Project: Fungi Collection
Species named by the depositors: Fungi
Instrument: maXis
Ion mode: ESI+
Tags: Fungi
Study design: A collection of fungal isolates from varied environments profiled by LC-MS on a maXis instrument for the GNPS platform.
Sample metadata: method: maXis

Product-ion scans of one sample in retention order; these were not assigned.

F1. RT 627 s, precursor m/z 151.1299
(106.065,69)
(108.020,86)
(110.005,129)
(120.084,138)
(128.015,107)
(134.095,241)
(135.103,999)
(136.106,113)
(138.020,124)
(139.021,116)
(151.130,402)

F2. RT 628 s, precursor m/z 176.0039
(97.994,459)
(98.982,53)
(101.007,52)
(106.999,999)
(107.993,74)
(108.992,65)
(116.005,928)
(117.002,108)
(117.994,64)
(125.009,162)
(129.989,54)
(136.998,503)
(137.999,112)
(138.994,53)
(139.049,54)
(146.007,634)
(147.003,271)
(148.002,49)

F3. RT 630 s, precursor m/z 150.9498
(106.061,65)
(110.012,123)
(118.069,119)
(120.078,87)
(121.091,65)
(122.095,74)
(129.013,68)
(130.014,101)
(134.094,524)
(134.945,61)
(135.104,999)
(135.922,64)
(136.109,180)
(137.011,67)
(138.017,75)

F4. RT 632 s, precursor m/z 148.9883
(91.058,147)
(105.954,115)
(108.021,146)
(110.006,106)
(114.983,193)
(116.008,109)
(116.913,216)
(116.994,135)
(119.075,155)
(120.079,218)
(124.019,126)
(124.990,137)
(129.014,183)
(132.000,140)
(133.992,104)
(134.094,379)
(134.910,192)
(135.103,999)
(136.101,193)
(138.018,114)

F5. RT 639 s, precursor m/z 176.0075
(97.994,262)
(98.992,70)
(99.980,43)
(101.005,65)
(106.999,434)
(107.995,106)
(108.994,52)
(116.006,999)
(117.005,116)
(125.008,126)
(136.999,297)
(137.998,143)
(138.980,46)
(146.006,477)
(147.003,98)
(148.008,51)
(156.968,36)

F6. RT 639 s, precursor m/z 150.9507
(108.020,272)
(128.022,186)
(132.005,188)
(134.095,669)
(134.947,159)
(135.103,999)
(136.100,208)
(138.021,343)

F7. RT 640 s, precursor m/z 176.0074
(97.994,418)
(98.986,90)
(99.989,48)
(101.002,43)
(101.981,67)
(107.000,817)
(108.001,133)
(108.997,57)
(116.006,932)
(117.001,144)
(118.002,51)
(125.008,156)
(126.015,62)
(136.998,479)
(137.103,43)
(137.995,205)
(139.058,61)
(146.007,999)
(147.003,175)

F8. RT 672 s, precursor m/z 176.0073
(90.985,52)
(97.994,619)
(98.994,67)
(101.005,144)
(107.001,609)
(107.992,61)
(108.997,59)
(116.006,974)
(117.005,174)
(125.009,184)
(126.009,64)
(127.009,53)
(128.946,51)
(137.000,511)
(138.001,144)
(138.946,55)
(138.996,52)
(146.007,999)
(146.999,119)
(148.001,62)
(158.966,86)

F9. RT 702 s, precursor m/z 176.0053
(97.993,517)
(98.996,125)
(101.000,91)
(106.974,48)
(106.999,738)
(108.000,95)
(108.994,109)
(116.006,999)
(117.003,168)
(118.003,59)
(125.007,75)
(127.004,52)
(136.999,612)
(137.997,145)
(138.988,53)
(146.006,629)
(147.003,170)
(155.004,57)
(156.961,105)
(158.007,48)

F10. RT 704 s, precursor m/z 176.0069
(47.949,65)
(97.995,395)
(98.981,44)
(99.990,51)
(101.005,62)
(106.999,999)
(107.997,117)
(108.998,109)
(111.875,65)
(116.004,980)
(117.004,150)
(125.007,197)
(126.009,55)
(137.001,903)
(137.086,46)
(137.929,52)
(137.998,176)
(138.985,116)
(140.016,131)
(146.007,868)
(147.008,123)

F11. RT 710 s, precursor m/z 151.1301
(107.071,44)
(108.019,102)
(110.005,46)
(120.084,138)
(134.097,303)
(135.106,999)
(136.108,46)
(138.022,66)
(151.130,246)

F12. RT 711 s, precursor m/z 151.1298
(108.015,150)
(120.078,190)
(131.013,194)
(134.093,449)
(135.103,999)
(136.107,351)
(138.010,238)
(151.131,413)

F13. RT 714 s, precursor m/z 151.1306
(81.985,102)
(93.071,83)
(99.897,107)
(106.067,129)
(108.016,139)
(118.061,76)
(120.083,209)
(122.081,69)
(134.095,442)
(135.105,999)
(136.107,207)
(138.009,161)
(139.022,73)
(151.130,480)

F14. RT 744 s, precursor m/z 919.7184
(319.205,999)
(639.541,542)
(879.757,654)
(915.718,542)
(916.703,964)
